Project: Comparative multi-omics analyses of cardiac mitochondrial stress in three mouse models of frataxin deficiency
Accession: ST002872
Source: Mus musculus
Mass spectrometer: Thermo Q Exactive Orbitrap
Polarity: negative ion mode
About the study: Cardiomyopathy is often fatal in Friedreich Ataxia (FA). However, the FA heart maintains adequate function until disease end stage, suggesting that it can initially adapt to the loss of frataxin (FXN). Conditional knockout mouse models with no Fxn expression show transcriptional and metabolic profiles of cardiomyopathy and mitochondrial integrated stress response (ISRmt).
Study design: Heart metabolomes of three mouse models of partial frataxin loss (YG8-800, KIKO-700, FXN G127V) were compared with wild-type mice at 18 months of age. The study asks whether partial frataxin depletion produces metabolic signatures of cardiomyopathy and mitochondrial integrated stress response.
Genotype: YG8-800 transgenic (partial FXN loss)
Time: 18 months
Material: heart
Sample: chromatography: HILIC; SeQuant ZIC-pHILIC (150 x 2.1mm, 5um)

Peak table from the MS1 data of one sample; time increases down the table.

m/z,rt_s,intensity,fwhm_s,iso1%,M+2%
185.118,710,2.9e4,23,-,-
342.911,710,2.7e4,5,-,-
142.998,710,2.7e4,23,-,-
136.964,710,2.5e4,27,-,-
428.058,711,1.2e5,13,-,-
236.015,711,9.9e4,15,-,-
139.007,711,5.4e4,35,-,-
304.079,711,5.2e4,13,-,-
247.093,711,4.0e4,11,-,-
83.014,711,3.6e4,32,-,-
203.056,711,3.0e4,32,-,-
100.988,711,2.7e4,14,-,-
187.061,711,2.7e4,25,-,-
385.031,711,2.7e4,6,-,-
140.046,711,2.4e4,15,-,-
291.049,712,1.8e5,9,-,-
563.182,712,1.3e5,22,21,-
580.121,712,1.1e5,11,23,-
263.009,712,1.1e5,10,-,-
195.906,712,8.4e4,15,-,-
503.162,712,8.0e4,21,-,-
192.988,712,7.3e4,11,-,-
367.105,712,6.7e4,6,-,-
777.207,712,6.1e4,9,-,-
215.056,712,5.2e4,25,-,-
122.976,712,5.0e4,39,-,-
150.001,712,4.8e4,20,-,-
278.981,712,4.6e4,8,-,-
407.012,712,3.6e4,6,-,-
321.005,712,3.1e4,8,-,-
148.015,712,2.5e4,49,-,-
283.060,712,2.5e4,5,-,-
247.049,714,2.5e5,15,10,-
99.006,714,1.5e5,61,-,-
116.929,714,1.1e5,13,-,-
300.049,714,9.3e4,21,-,-
547.083,714,8.3e4,9,-,-
225.062,714,7.4e4,13,-,-
223.020,714,7.0e4,10,-,-
361.007,714,5.6e4,9,-,-
189.040,714,5.5e4,56,-,-
620.101,714,5.0e4,9,-,-
242.052,714,4.6e4,8,-,-
113.061,714,3.9e4,35,-,-
379.069,714,3.3e4,9,-,-
341.109,714,3.2e4,15,-,-
168.066,714,2.8e4,9,-,-
219.051,714,2.6e4,13,-,-
145.051,715,2.9e5,14,-,-
261.073,715,2.2e5,9,-,-
355.041,715,1.5e5,9,-,-
230.022,715,9.7e4,11,-,-
447.003,715,7.5e4,10,-,-
208.934,715,6.1e4,6,-,-
390.981,715,5.8e4,14,-,-
183.008,715,4.7e4,8,-,-
116.972,715,3.8e4,9,-,-
243.062,715,3.6e4,8,-,-
210.033,715,3.6e4,23,-,-
326.026,715,3.6e4,10,-,-
468.129,715,3.5e4,8,-,-
364.985,715,3.3e4,8,-,-
465.065,715,3.1e4,5,-,-
397.079,715,2.8e4,8,-,-
135.020,715,2.8e4,36,-,-
270.102,716,2.9e5,102,-,-
162.041,716,1.4e5,11,-,-
172.958,716,8.9e4,11,-,-
144.006,716,8.6e4,53,-,-
283.029,716,6.8e4,11,-,-
190.036,716,5.1e4,30,-,-
467.033,716,4.9e4,6,-,-
137.003,716,3.8e4,57,-,-
112.955,716,3.5e4,36,-,-
304.981,716,2.5e4,5,-,-
192.911,716,2.4e4,9,-,-
100.987,716,2.4e4,9,-,-
308.099,717,3.1e5,9,10,-
382.101,717,2.5e5,9,15,-
357.104,717,1.3e5,10,-,-
351.070,717,1.2e5,6,-,-
217.119,717,5.3e4,9,-,-
274.991,717,4.0e4,10,-,-
313.004,717,3.7e4,25,-,-
152.072,717,2.6e4,60,-,-
200.056,719,2.8e5,18,-,-
304.044,719,2.7e5,10,-,-
212.962,719,2.6e5,9,-,-
478.090,719,2.3e5,11,-,-
282.999,719,1.1e5,9,-,-
344.971,719,1.0e5,6,-,-
260.089,719,8.4e4,11,-,-
540.053,719,7.9e4,16,-,-
166.054,719,7.2e4,86,-,-
335.012,719,7.1e4,9,-,-
222.015,719,5.8e4,11,-,-
342.966,719,5.2e4,10,-,-
422.949,719,4.7e4,5,-,-
230.973,719,4.4e4,8,-,-
228.965,719,4.0e4,8,-,-
